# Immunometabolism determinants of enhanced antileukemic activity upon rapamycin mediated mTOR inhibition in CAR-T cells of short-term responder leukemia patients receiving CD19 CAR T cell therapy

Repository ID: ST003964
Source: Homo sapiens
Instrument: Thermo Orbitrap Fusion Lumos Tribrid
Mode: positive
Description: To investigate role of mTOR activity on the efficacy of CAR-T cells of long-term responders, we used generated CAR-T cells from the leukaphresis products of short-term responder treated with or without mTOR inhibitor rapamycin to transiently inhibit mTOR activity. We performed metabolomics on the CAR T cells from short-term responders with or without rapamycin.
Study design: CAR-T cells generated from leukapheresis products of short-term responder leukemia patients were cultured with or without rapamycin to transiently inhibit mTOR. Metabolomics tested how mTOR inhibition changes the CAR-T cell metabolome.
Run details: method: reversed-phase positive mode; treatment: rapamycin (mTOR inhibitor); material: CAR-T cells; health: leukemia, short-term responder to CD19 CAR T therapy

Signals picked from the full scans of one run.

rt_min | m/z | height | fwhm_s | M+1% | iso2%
14.76 | 281.2475 | 7.2e5 | 16 | - | -
14.76 | 225.1487 | 5.8e5 | 16 | - | -
14.76 | 472.3633 | 5.4e5 | 40 | - | -
14.76 | 214.2529 | 5.3e5 | 9 | - | -
14.76 | 744.5905 | 4.5e5 | 11 | - | -
14.76 | 153.1274 | 4.3e5 | 8 | - | -
14.76 | 475.3405 | 3.7e5 | 8 | - | -
14.76 | 770.6050 | 3.4e5 | 7 | - | -
14.76 | 423.3473 | 3.1e5 | 4 | - | -
14.77 | 575.3037 | 5.7e5 | 5 | - | -
14.77 | 491.3737 | 4.5e5 | 10 | - | -
14.77 | 197.1536 | 4.2e5 | 19 | - | -
14.77 | 449.2899 | 4.0e5 | 5 | - | -
14.78 | 722.5049 | 1.1e6 | 5 | 49 | -
14.78 | 814.6877 | 8.1e5 | 46 | - | -
14.78 | 842.5900 | 7.6e5 | 55 | - | -
14.78 | 435.3472 | 6.2e5 | 27 | - | -
14.78 | 399.2377 | 6.1e5 | 80 | - | -
14.78 | 227.2008 | 5.3e5 | 5 | - | -
14.78 | 489.2307 | 5.3e5 | 53 | - | -
14.78 | 505.3897 | 4.7e5 | 12 | - | -
14.78 | 427.1942 | 4.4e5 | 6 | - | -
14.78 | 533.2568 | 4.2e5 | 9 | - | -
14.78 | 185.1174 | 3.6e5 | 6 | - | -
14.79 | 181.0860 | 6.5e5 | 61 | - | -
14.79 | 676.5472 | 4.0e5 | 4 | - | -
14.79 | 293.2117 | 3.9e5 | 5 | - | -
14.79 | 467.2256 | 3.7e5 | 8 | - | -
14.79 | 291.1958 | 3.3e5 | 3 | - | -
14.80 | 812.6153 | 1.2e6 | 84 | - | -
14.80 | 678.4788 | 1.2e6 | 5 | - | -
14.80 | 824.5772 | 9.6e5 | 55 | - | -
14.80 | 423.2747 | 4.6e5 | 6 | - | -
14.80 | 309.2792 | 4.6e5 | 15 | - | -
14.80 | 415.2324 | 4.5e5 | 9 | - | -
14.80 | 571.3091 | 4.0e5 | 7 | - | -
14.80 | 468.2802 | 3.6e5 | 4 | - | -
14.81 | 634.4525 | 1.1e6 | 5 | 41 | -
14.81 | 412.3423 | 4.7e5 | 7 | - | -
14.81 | 407.2437 | 4.5e5 | 9 | - | -
